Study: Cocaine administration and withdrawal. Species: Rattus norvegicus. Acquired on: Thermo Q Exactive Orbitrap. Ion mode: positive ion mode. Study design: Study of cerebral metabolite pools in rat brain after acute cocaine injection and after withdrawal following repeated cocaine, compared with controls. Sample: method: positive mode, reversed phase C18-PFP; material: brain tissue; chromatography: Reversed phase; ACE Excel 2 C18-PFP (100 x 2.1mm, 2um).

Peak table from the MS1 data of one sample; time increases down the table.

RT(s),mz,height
37,645.0,6.3e4
37,709.7,6.3e4
37,929.3,5.9e4
37,793.8,5.8e4
37,668.7,5.7e4
37,537.8,5.5e4
37,962.5,5.5e4
37,803.2,5.4e4
37,955.1,5.4e4
37,808.9,5.4e4
37,933.8,5.3e4
37,692.5,5.3e4
37,912.2,5.2e4
37,875.3,5.1e4
37,838.8,5.0e4
37,801.2,4.9e4
37,609.0,4.9e4
37,876.6,4.8e4
37,639.6,4.6e4
37,856.9,4.6e4
37,683.4,4.5e4
37,928.4,4.5e4
37,736.8,4.5e4
37,916.3,4.5e4
37,606.9,4.5e4
37,778.6,4.5e4
37,973.5,4.5e4
37,858.8,4.5e4
37,483.9,4.4e4
37,868.6,4.4e4
37,196.2,4.3e4
37,867.7,4.2e4
37,981.4,4.2e4
37,684.7,4.2e4
37,754.2,4.2e4
37,725.8,4.2e4
37,890.8,4.2e4
37,696.9,4.2e4
37,476.7,4.1e4
37,521.7,4.1e4
37,675.5,4.1e4
37,717.1,4.1e4
37,936.1,4.1e4
37,600.2,4.0e4
37,590.9,4.0e4
37,892.8,4.0e4
37,623.1,4.0e4
37,821.5,4.0e4
37,704.6,3.9e4
37,554.6,3.9e4
37,992.0,3.8e4
37,545.8,3.8e4
37,986.5,3.7e4
37,706.5,3.7e4
37,664.9,3.7e4
37,316.0,3.6e4
37,635.2,3.6e4
37,830.9,3.6e4
37,792.7,3.6e4
37,640.6,3.6e4
37,643.9,3.5e4
37,932.4,3.5e4
37,632.7,3.4e4
37,642.2,3.4e4
37,721.5,3.3e4
37,739.8,3.3e4
37,470.0,3.2e4
37,725.1,3.2e4
37,642.8,3.2e4
37,967.9,3.2e4
37,608.0,3.1e4
37,524.8,3.0e4
37,999.7,2.9e4
37,599.1,2.9e4
37,722.7,2.8e4
37,573.1,2.7e4
37,618.7,2.7e4
38,84.2,9.0e4
38,958.9,8.9e4
38,820.9,7.6e4
38,262.1,7.4e4
38,878.5,7.1e4
38,905.0,6.9e4
38,883.5,6.9e4
38,775.0,6.9e4
38,946.6,6.9e4
38,920.5,6.8e4
38,887.4,6.8e4
38,760.1,6.8e4
38,971.7,6.8e4
38,907.1,6.8e4
38,673.0,6.6e4
38,785.6,6.5e4
38,797.3,6.5e4
38,968.8,6.4e4
38,100.1,6.4e4
38,701.7,6.3e4
38,556.0,6.3e4
38,950.8,6.3e4
38,114.1,6.3e4
